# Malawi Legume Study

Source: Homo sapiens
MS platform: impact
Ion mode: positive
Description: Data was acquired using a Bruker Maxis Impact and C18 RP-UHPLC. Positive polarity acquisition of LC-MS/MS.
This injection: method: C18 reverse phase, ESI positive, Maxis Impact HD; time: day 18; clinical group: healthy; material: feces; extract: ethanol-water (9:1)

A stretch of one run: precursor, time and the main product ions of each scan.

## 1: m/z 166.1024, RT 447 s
strong (>30%): 124.0904 125.0899
medium (5-30%): 81.0311 82.9448 83.0623 107.0567 122.0690 124.0273 124.0471 125.0707 149.0750

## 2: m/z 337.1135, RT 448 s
strong (>30%): 128.0719 184.8882 196.0588 197.2267 233.1117 277.1326 296.1539 303.1955 319.0720 322.3100 333.6641 335.1326 335.2258 335.2947

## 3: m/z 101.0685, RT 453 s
strong (>30%): 101.0708
medium (5-30%): 83.0849

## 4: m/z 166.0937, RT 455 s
strong (>30%): 124.0873
medium (5-30%): 81.0408 119.0832 125.0717 138.1026 148.0854 151.0167
weak (<5%): 134.9912 141.0613

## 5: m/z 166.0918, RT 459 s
strong (>30%): 124.0875
weak (<5%): 85.0381 123.0574 149.0944 151.0986

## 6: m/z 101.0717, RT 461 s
strong (>30%): 101.0714
weak (<5%): 84.0894

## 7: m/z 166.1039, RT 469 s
strong (>30%): 124.0864
medium (5-30%): 84.9607 125.0706 125.0890 148.0896
weak (<5%): 83.0591 84.0463 107.0468

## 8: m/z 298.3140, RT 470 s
strong (>30%): 83.0612 109.1037 172.1704 216.2634 231.1143 239.0985 253.1451 256.2656 257.2638 263.2340 271.1667
medium (5-30%): 80.9486 123.1227 163.0014

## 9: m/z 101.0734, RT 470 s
strong (>30%): 101.0709
medium (5-30%): 83.0849

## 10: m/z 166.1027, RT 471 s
strong (>30%): 124.0870
medium (5-30%): 85.0418 125.0882 148.0663 148.0849 149.0821
weak (<5%): 81.0385 84.0447

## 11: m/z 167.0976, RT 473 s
strong (>30%): 124.0870 167.0998
medium (5-30%): 125.0767 126.0945 149.0737 151.0128
weak (<5%): 109.0692 149.0169

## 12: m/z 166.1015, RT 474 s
strong (>30%): 124.0879 166.0977
medium (5-30%): 84.0436 84.0677 124.0471 125.0916 126.0692 148.0874 150.0657 151.0111
weak (<5%): 81.0447 84.9602 149.0918

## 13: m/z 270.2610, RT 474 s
strong (>30%): 82.9434 85.0677 86.0958 90.9779 148.0846 184.9543 189.1160 230.1387 231.1236 254.2457 255.1219

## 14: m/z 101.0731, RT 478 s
strong (>30%): 101.0715
medium (5-30%): 98.0051

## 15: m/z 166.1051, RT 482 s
strong (>30%): 124.0867
medium (5-30%): 81.0447 85.0424 107.0633 148.0919
weak (<5%): 125.0852

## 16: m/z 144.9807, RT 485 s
strong (>30%): 121.9666
medium (5-30%): 85.0393 98.9463 144.9795
weak (<5%): 99.0553 122.9702 129.0251 134.9755

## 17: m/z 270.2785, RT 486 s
strong (>30%): 270.2823
medium (5-30%): 230.1418
weak (<5%): 84.0805 85.1011 95.0856 97.0505 131.0609 144.0669 148.0886 172.0849 198.0604 198.0810 229.1286 242.1976

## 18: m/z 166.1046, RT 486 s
strong (>30%): 124.0867
medium (5-30%): 84.0427 120.0871 125.0813
weak (<5%): 107.0589 125.0490 127.0404

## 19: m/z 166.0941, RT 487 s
strong (>30%): 124.0866
medium (5-30%): 83.0609 107.0574 125.0716 126.0894 137.0903 148.0862 149.0928
weak (<5%): 149.0726 150.0660

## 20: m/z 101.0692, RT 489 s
strong (>30%): 101.0720
medium (5-30%): 83.0871

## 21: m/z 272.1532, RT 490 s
strong (>30%): 230.1411 270.2822 272.1498
medium (5-30%): 148.0879 149.0624 186.8848 189.1110 190.9684 199.9545 203.0909 213.1154 231.1292 253.1827 255.0921

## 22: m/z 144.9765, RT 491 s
strong (>30%): 121.9670
medium (5-30%): 85.0406 104.0448 123.9652 131.9572
weak (<5%): 136.9869

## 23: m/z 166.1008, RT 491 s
strong (>30%): 124.0875 166.0987
medium (5-30%): 125.0725
weak (<5%): 124.0576 148.0855 149.0686

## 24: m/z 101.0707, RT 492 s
strong (>30%): 101.0716
medium (5-30%): 83.0867

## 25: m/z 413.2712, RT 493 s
strong (>30%): 413.2698
medium (5-30%): 80.9503 110.1029 133.1028 149.1002 163.0054 174.9889 205.9662 211.0532 226.9914 261.1123 266.0208 301.1309 397.4256

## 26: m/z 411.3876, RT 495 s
strong (>30%): 109.1019
medium (5-30%): 87.0420 127.1117 169.0325 268.2902 393.3792 409.2325
weak (<5%): 82.0754 110.1043 216.9302 218.9157 234.0177 243.8465 312.2666

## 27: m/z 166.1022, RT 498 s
strong (>30%): 124.0876
medium (5-30%): 125.0872 148.0889
weak (<5%): 151.0184

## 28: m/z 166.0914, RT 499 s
strong (>30%): 124.0882
medium (5-30%): 107.0624 125.0786 148.0867
weak (<5%): 84.0449 84.0604 85.0455

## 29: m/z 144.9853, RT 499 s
strong (>30%): 121.9676 144.9841
medium (5-30%): 104.0474 116.9721 122.0100 123.9625
weak (<5%): 123.9437

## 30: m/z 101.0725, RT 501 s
strong (>30%): 101.0712
medium (5-30%): 83.0853
weak (<5%): 84.0433
